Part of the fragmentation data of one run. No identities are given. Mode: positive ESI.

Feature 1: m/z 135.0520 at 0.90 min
135.054 ... 10000
115.965 ... 3818
133.083 ... 3193

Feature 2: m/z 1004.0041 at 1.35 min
944.002 ... 10000
944.978 ... 5776
604.403 ... 4312
744.216 ... 3879
644.595 ... 3535
763.864 ... 3535
427.794 ... 3276
799.947 ... 3103
617.523 ... 2759
880.253 ... 2759
651.897 ... 2673
680.628 ... 2673
655.683 ... 2500
823.695 ... 2500

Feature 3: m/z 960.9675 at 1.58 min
960.966 ... 10000
603.239 ... 3595
519.728 ... 3282
508.743 ... 3126
816.856 ... 3047
454.889 ... 2969
921.965 ... 2813
958.002 ... 2735
950.857 ... 2658
958.994 ... 2578
162.995 ... 2500
733.786 ... 2422
671.939 ... 2344
628.173 ... 2267

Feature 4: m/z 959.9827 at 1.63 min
959.970 ... 10000
815.247 ... 2712
709.233 ... 2446
249.070 ... 2340
649.425 ... 2181
355.869 ... 2074
570.015 ... 2021
224.873 ... 1968
528.376 ... 1915
769.088 ... 1755
638.858 ... 1649
819.144 ... 1595
234.154 ... 1329
957.991 ... 1277

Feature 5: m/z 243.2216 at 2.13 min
241.142 ... 10000
202.088 ... 5049
181.082 ... 4766
198.133 ... 4580
169.140 ... 4299
117.086 ... 4111
197.128 ... 4111
133.107 ... 4019
187.099 ... 3926
115.978 ... 3271
207.130 ... 2991
241.102 ... 2242

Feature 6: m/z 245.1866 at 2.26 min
245.186 ... 10000
243.235 ... 3694
197.129 ... 3508
199.182 ... 2537
229.119 ... 2500
227.150 ... 2462
204.760 ... 2351
135.056 ... 2313
215.185 ... 2277
194.130 ... 2239
121.089 ... 2090
134.079 ... 2090
136.080 ... 1978
209.068 ... 1940

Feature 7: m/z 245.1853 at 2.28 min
243.132 ... 10000
199.185 ... 9272
134.938 ... 6665
245.185 ... 6460
159.070 ... 6250
84.951 ... 5938
98.103 ... 5415
180.125 ... 5415
119.046 ... 5210
129.073 ... 5000
147.088 ... 5000
130.004 ... 4895
173.153 ... 4792
109.100 ... 4583

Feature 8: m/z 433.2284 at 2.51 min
343.708 ... 10000
359.150 ... 8870
404.216 ... 8709
380.175 ... 8388
206.052 ... 8066
286.148 ... 8066
133.085 ... 7745
145.122 ... 7584
208.106 ... 7584
142.036 ... 7418
209.143 ... 7418
247.123 ... 7418
302.134 ... 7418
417.207 ... 7258

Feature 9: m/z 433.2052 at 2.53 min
231.181 ... 10000
427.230 ... 8442
389.459 ... 8182
356.969 ... 8049
313.130 ... 7663
430.247 ... 7400
284.128 ... 7270
201.125 ... 6751
295.207 ... 6621
338.203 ... 6491
405.689 ... 6491
199.171 ... 6102
418.879 ... 6102
130.049 ... 5972

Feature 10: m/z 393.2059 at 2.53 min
393.210 ... 10000
305.134 ... 1418
382.682 ... 1370
333.981 ... 1322
261.161 ... 1298
243.131 ... 1250
185.163 ... 1226
265.120 ... 1202
323.159 ... 1202
339.701 ... 1202
194.116 ... 1178
389.707 ... 1154
80.025 ... 1106
120.074 ... 1106

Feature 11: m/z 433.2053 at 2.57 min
433.203 ... 10000
334.371 ... 1865
345.222 ... 1865
105.071 ... 1801
307.158 ... 1736
218.052 ... 1672
364.674 ... 1608
170.128 ... 1576
421.180 ... 1576
345.163 ... 1543
429.236 ... 1543
242.790 ... 1479
357.206 ... 1479
396.244 ... 1479

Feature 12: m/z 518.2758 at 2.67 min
518.277 ... 10000
248.181 ... 2551
275.082 ... 2429
498.487 ... 2389
181.112 ... 2307
501.974 ... 2307
512.292 ... 2146
457.180 ... 2024
489.475 ... 1943
511.242 ... 1943
512.611 ... 1943
515.280 ... 1943
370.099 ... 1903
451.136 ... 1903

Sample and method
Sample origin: Homo sapiens
MS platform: maXis
Preparation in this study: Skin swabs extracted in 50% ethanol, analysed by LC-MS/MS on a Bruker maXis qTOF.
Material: facial skin swab
Time: day 6
Title: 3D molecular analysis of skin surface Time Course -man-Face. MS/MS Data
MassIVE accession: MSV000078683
